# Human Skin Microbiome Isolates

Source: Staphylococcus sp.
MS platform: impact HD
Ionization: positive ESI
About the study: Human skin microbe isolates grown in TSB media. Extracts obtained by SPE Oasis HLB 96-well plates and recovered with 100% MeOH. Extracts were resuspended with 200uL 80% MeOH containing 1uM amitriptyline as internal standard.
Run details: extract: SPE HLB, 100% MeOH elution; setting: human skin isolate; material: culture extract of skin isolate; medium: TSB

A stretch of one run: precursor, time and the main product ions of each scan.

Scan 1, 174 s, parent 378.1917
<peaks>
70.026  0.893
86.061  0.577
120.051  0.284
147.050  0.288
167.058  0.512
173.105  0.632
183.127  1.000
184.086  0.328
201.103  0.375
211.124  0.329
212.084  0.714
229.136  0.984
244.113  0.432
263.123  0.458
</peaks>

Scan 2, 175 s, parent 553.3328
<peaks>
70.026  0.047
86.061  0.031
126.026  0.039
155.092  0.045
183.091  0.041
195.091  0.043
200.119  0.260
201.122  0.034
228.116  0.066
229.137  0.841
230.140  0.121
325.176  0.031
326.196  1.000
327.199  0.230
</peaks>

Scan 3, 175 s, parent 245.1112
<peaks>
70.026  0.142
98.026  0.175
103.021  0.080
111.995  0.031
120.051  0.783
121.054  0.055
126.049  0.029
137.043  0.034
153.040  0.133
154.048  1.000
155.051  0.066
172.088  0.171
217.114  0.078
245.112  0.087
</peaks>

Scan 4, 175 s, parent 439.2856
<peaks>
70.027  0.198
86.061  0.114
98.026  0.074
126.025  0.081
142.095  0.034
183.127  0.290
184.130  0.042
195.091  0.038
211.124  0.168
215.120  0.045
229.137  1.000
230.140  0.138
326.196  0.564
327.199  0.130
</peaks>

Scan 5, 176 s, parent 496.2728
<peaks>
70.026  0.421
144.075  0.084
155.056  0.080
169.037  0.084
183.054  0.220
183.127  1.000
184.130  0.148
211.124  0.087
215.119  0.241
238.101  0.162
266.098  0.935
267.101  0.158
351.192  0.757
352.196  0.213
</peaks>

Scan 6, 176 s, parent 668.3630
<peaks>
167.057  0.074
184.086  0.116
195.055  0.062
201.103  0.091
212.083  0.525
213.086  0.061
229.137  1.000
230.140  0.138
258.129  0.073
309.135  0.069
326.160  0.059
343.187  0.076
440.245  0.362
441.247  0.098
</peaks>

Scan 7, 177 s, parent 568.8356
<peaks>
70.026  0.070
86.061  0.035
129.073  0.061
133.032  0.059
183.126  0.040
198.103  0.039
213.068  0.135
226.100  0.232
229.136  0.043
230.095  1.000
231.098  0.118
339.192  0.125
468.241  0.197
469.241  0.065
</peaks>

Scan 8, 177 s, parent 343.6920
<peaks>
70.026  0.579
112.055  0.277
120.051  0.116
127.057  0.110
155.056  0.203
157.083  0.172
169.084  0.502
186.113  0.250
197.082  0.378
214.110  1.000
215.113  0.107
217.114  0.149
229.137  0.560
311.170  0.192
</peaks>

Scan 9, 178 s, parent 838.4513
<peaks>
183.127  0.108
230.096  0.303
245.112  0.116
252.118  0.126
337.213  0.586
338.216  0.104
365.210  0.648
366.213  0.133
577.298  0.089
594.324  1.000
595.327  0.319
609.340  0.270
610.343  0.100
838.450  0.848
</peaks>

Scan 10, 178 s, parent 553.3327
<peaks>
70.026  0.051
86.061  0.034
126.025  0.044
155.092  0.044
183.090  0.043
195.091  0.046
200.118  0.267
201.121  0.033
228.116  0.070
229.137  0.868
230.140  0.127
325.176  0.031
326.196  1.000
327.199  0.232
</peaks>

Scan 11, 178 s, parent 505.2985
<peaks>
70.026  0.106
86.061  0.050
136.048  0.333
137.051  0.034
183.127  0.055
229.137  1.000
230.140  0.158
249.143  0.135
250.146  0.026
</peaks>

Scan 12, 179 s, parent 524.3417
<peaks>
70.026  0.277
116.040  0.332
120.050  0.285
136.048  0.530
169.109  1.000
185.143  0.253
197.107  0.675
213.140  0.227
217.114  0.474
233.111  0.380
245.112  0.282
261.108  0.327
263.123  0.392
310.200  0.162
</peaks>

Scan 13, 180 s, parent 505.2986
<peaks>
70.026  0.125
86.061  0.061
136.048  0.373
137.051  0.037
183.127  0.066
229.136  1.000
230.140  0.161
249.143  0.130
250.147  0.028
</peaks>

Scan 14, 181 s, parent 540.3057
<peaks>
70.026  0.087
86.061  0.091
155.092  0.131
183.090  0.112
200.119  0.690
201.122  0.086
211.124  0.071
215.120  1.000
216.123  0.144
228.116  0.117
308.185  0.138
391.226  0.082
409.237  0.114
537.301  0.125
</peaks>

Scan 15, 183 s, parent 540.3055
<peaks>
70.026  0.089
86.061  0.083
155.092  0.095
183.090  0.094
200.119  0.507
201.104  0.101
211.125  0.085
215.120  1.000
216.123  0.130
228.116  0.093
308.184  0.134
316.175  0.082
409.237  0.107
537.301  0.119
</peaks>

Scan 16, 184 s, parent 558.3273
<peaks>
70.026  0.091
126.026  0.059
167.094  0.027
171.125  0.080
195.091  0.052
199.123  0.045
206.097  0.097
229.137  0.067
230.140  0.026
263.124  1.000
264.127  0.186
360.183  0.880
361.186  0.240
362.189  0.027
</peaks>

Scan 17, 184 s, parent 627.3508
<peaks>
70.026  0.060
127.057  0.062
155.056  0.261
217.114  0.230
229.137  0.953
230.140  0.126
245.112  0.175
286.163  0.423
287.166  0.069
337.213  0.085
383.221  1.000
384.224  0.249
530.295  0.096
627.350  0.167
</peaks>

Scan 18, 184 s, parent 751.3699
<peaks>
136.048  0.174
166.062  0.295
169.110  0.287
197.107  0.322
233.111  0.349
261.108  0.558
263.124  0.837
326.160  0.622
343.187  0.316
360.183  0.309
461.234  0.209
489.231  1.000
490.234  0.286
751.369  0.771
</peaks>

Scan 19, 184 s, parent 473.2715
<peaks>
70.026  0.185
120.051  0.090
183.127  0.057
217.114  0.357
218.118  0.065
229.137  1.000
230.140  0.156
245.112  0.083
376.215  0.041
</peaks>

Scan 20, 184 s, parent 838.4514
<peaks>
155.056  0.092
183.126  0.127
229.137  0.107
230.096  0.307
245.111  0.124
252.118  0.118
337.213  0.529
338.216  0.090
365.210  0.556
366.212  0.099
594.324  0.742
595.327  0.234
609.340  0.188
838.450  1.000
</peaks>

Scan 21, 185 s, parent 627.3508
<peaks>
70.027  0.077
127.058  0.069
155.056  0.279
217.114  0.264
229.137  0.969
230.140  0.128
245.112  0.208
286.163  0.432
287.166  0.066
337.213  0.093
383.221  1.000
384.224  0.247
530.295  0.094
627.350  0.178
</peaks>

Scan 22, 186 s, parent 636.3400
<peaks>
70.027  0.077
116.040  0.105
120.051  0.143
136.048  0.094
233.111  1.000
233.148  0.119
234.114  0.156
261.108  0.642
261.145  0.114
262.111  0.114
279.120  0.187
358.203  0.058
376.178  0.273
377.181  0.072
</peaks>

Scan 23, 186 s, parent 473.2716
<peaks>
70.026  0.272
86.061  0.062
120.051  0.199
169.109  0.043
183.127  0.231
197.107  0.036
211.124  0.079
217.114  0.457
218.118  0.086
219.129  0.048
229.137  1.000
230.140  0.161
245.111  0.163
376.214  0.058
</peaks>

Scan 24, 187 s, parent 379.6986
<peaks>
70.026  0.353
72.042  0.217
118.056  0.198
120.051  0.208
143.091  0.242
171.089  0.225
183.090  0.177
199.087  0.355
217.114  1.000
227.084  0.449
229.100  0.230
245.111  0.526
268.151  0.265
344.172  0.244
</peaks>

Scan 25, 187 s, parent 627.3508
<peaks>
70.026  0.125
155.056  0.390
183.127  0.187
217.114  0.316
229.136  1.000
230.140  0.133
245.111  0.225
286.163  0.286
337.213  0.235
365.209  0.174
383.221  0.650
384.223  0.146
530.294  0.123
627.350  0.245
</peaks>

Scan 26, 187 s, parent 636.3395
<peaks>
70.026  0.153
120.050  0.181
183.127  0.231
196.051  0.161
211.124  0.190
229.137  0.384
233.111  1.000
233.147  0.177
234.113  0.147
244.112  0.205
261.108  0.607
261.144  0.157
279.120  0.194
376.178  0.266
</peaks>

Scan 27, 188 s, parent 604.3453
<peaks>
110.040  0.140
116.040  0.139
166.037  1.000
183.127  0.605
211.124  0.616
229.137  0.139
249.118  0.149
251.134  0.232
261.119  0.214
277.115  0.131
279.131  0.688
326.196  0.268
376.189  0.250
489.278  0.174
</peaks>

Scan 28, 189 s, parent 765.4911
<peaks>
155.056  0.182
169.110  0.118
213.140  0.165
229.137  0.758
230.140  0.102
244.112  1.000
245.114  0.146
310.201  0.112
337.213  0.102
365.209  0.091
440.245  0.256
522.362  0.088
530.295  0.185
594.324  0.108
</peaks>

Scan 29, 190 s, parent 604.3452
<peaks>
110.040  0.141
116.040  0.136
166.037  1.000
183.127  0.608
211.125  0.589
229.137  0.165
249.119  0.156
251.134  0.237
261.119  0.213
277.115  0.141
279.131  0.684
326.196  0.260
376.190  0.241
489.278  0.171
</peaks>

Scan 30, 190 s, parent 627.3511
<peaks>
70.027  0.068
155.056  0.283
183.127  0.073
217.115  0.230
229.137  0.993
230.140  0.143
245.112  0.178
286.163  0.434
287.166  0.069
337.214  0.106
383.221  1.000
384.224  0.238
530.295  0.097
627.351  0.304
</peaks>
